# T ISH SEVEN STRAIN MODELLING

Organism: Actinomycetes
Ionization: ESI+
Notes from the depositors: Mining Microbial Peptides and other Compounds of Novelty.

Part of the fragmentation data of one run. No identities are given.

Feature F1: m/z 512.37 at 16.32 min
221.57;100%
202.13;57%
398.29;51%
294.35;42%
196.71;32%
202.04;16%
332.00;16%
202.21;16%
196.79;11%
196.63;9%
196.67;7%
196.76;5%
363.91;5%
221.54;3%
294.26;3%
268.13;3%
370.30;3%
196.81;3%
360.39;3%
261.71;3%
136.77;3%
250.25;3%
321.43;2%
202.10;2%
357.00;2%
176.62;2%
294.50;2%
138.63;2%
253.95;2%

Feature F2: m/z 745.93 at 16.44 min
554.79;100%
221.57;81%
202.13;46%
555.29;40%
294.34;34%
196.71;27%
580.85;18%
382.29;18%
581.35;16%
545.78;15%
202.04;15%
332.00;14%
202.21;14%
496.37;13%
294.37;10%
196.79;9%
546.28;8%
196.63;8%
659.43;8%
196.67;6%
294.39;5%
196.77;5%
563.30;4%
363.90;4%
572.35;4%
389.18;4%
502.26;4%
360.61;3%
202.11;3%
226.12;3%
660.44;3%
678.36;3%
536.77;3%
196.81;3%
294.28;3%
582.76;3%

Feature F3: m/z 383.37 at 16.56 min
323.34;100%
221.58;82%
324.33;76%
202.13;47%
294.31;38%
196.72;28%
332.01;14%
202.21;11%
202.04;11%
196.80;8%
196.64;8%
196.67;7%
196.77;6%
325.33;5%
294.27;4%
341.35;4%
294.36;4%
114.10;3%
196.59;3%
360.42;3%
148.64;2%
183.18;2%
145.51;2%
360.83;2%
108.14;2%
316.69;2%
359.02;2%

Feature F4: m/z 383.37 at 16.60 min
323.34;100%
221.59;84%
324.33;76%
202.13;49%
294.33;36%
196.72;28%
332.00;16%
202.04;13%
202.21;12%
196.64;9%
196.80;9%
196.67;8%
196.77;6%
341.35;5%
221.61;4%
325.33;4%
294.26;4%
196.82;4%
221.62;3%
363.90;3%
250.36;3%
183.97;3%
183.54;3%
294.40;3%
147.72;3%
196.75;2%
221.73;2%
221.67;2%
165.20;2%
221.55;2%
201.78;2%
278.29;2%

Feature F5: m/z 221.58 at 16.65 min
221.58;100%
202.12;57%
196.72;33%
202.21;16%
73.58;13%
196.64;10%
196.80;9%
83.00;7%
87.43;6%
221.66;3%
116.64;3%
186.20;3%
183.97;3%
90.15;3%
140.33;3%
105.14;3%
183.21;3%
84.06;2%

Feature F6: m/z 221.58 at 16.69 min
221.58;100%
202.12;56%
196.72;34%
73.58;16%
202.21;16%
202.04;15%
196.80;11%
196.64;10%
196.67;9%
87.43;7%
83.00;7%
196.77;5%
73.59;4%
87.41;3%
87.45;3%
73.58;3%
183.97;3%
183.75;3%
139.97;3%
125.69;3%
116.06;3%
209.62;2%
174.99;2%
150.79;2%
89.26;2%

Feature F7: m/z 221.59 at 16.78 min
221.59;100%
202.13;55%
196.72;33%
202.04;17%
202.21;17%
73.59;16%
196.80;12%
196.64;11%
196.67;8%
202.11;8%
196.77;7%
87.43;6%
83.00;6%
87.41;3%
183.96;3%
196.59;3%
183.89;3%
111.19;3%
113.30;3%
206.22;3%
87.45;3%
116.35;3%
63.65;3%
119.10;3%
202.18;2%
183.75;2%
53.37;2%
144.35;2%
54.03;2%
61.00;2%

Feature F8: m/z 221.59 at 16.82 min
221.58;100%
202.12;57%
196.72;33%
73.58;16%
196.80;11%
196.64;10%
83.00;6%
87.43;6%
183.17;3%
183.74;3%
80.54;3%
100.66;2%

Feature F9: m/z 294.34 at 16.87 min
221.59;100%
202.12;55%
294.34;45%
196.72;32%
202.21;16%
202.04;15%
196.64;9%
196.80;9%
196.77;8%
196.67;7%
87.43;7%
83.01;6%
183.95;4%
294.38;4%
87.41;4%
87.45;3%
202.29;3%
87.45;3%
90.12;3%
294.29;3%
89.75;3%
173.46;3%
103.10;2%
76.10;2%
114.95;2%
87.84;2%
77.30;2%

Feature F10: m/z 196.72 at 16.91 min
196.72;100%
55.40;49%
73.58;38%
196.64;30%
196.80;26%
196.67;24%
87.43;16%
196.77;15%
83.00;15%
87.45;11%
87.41;11%
73.60;9%
54.03;9%
148.01;9%
92.22;9%
66.28;9%
196.59;8%
135.45;8%
183.94;8%
105.00;8%
78.50;8%
73.57;8%
109.32;8%
106.95;7%
148.95;7%
61.03;7%
54.01;6%

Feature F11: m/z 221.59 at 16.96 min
221.59;100%
202.12;57%
196.72;34%
202.04;14%
196.80;11%
73.58;11%
196.64;11%
87.43;8%
83.00;5%
73.57;4%
183.94;3%
68.07;3%
106.90;3%
57.72;3%
64.68;3%
108.90;2%

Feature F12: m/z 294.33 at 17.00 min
221.58;100%
202.13;56%
294.34;44%
196.72;33%
202.21;16%
202.04;15%
73.58;14%
196.80;11%
196.64;10%
87.43;8%
196.67;7%
221.56;7%
196.76;5%
83.00;4%
294.38;4%
87.41;3%
87.45;3%
202.15;3%
278.31;3%
294.28;3%
196.70;3%
97.38;3%
211.04;3%
211.43;3%
145.18;3%
132.89;3%
202.40;2%
173.24;2%
91.08;2%
206.85;2%
211.88;2%
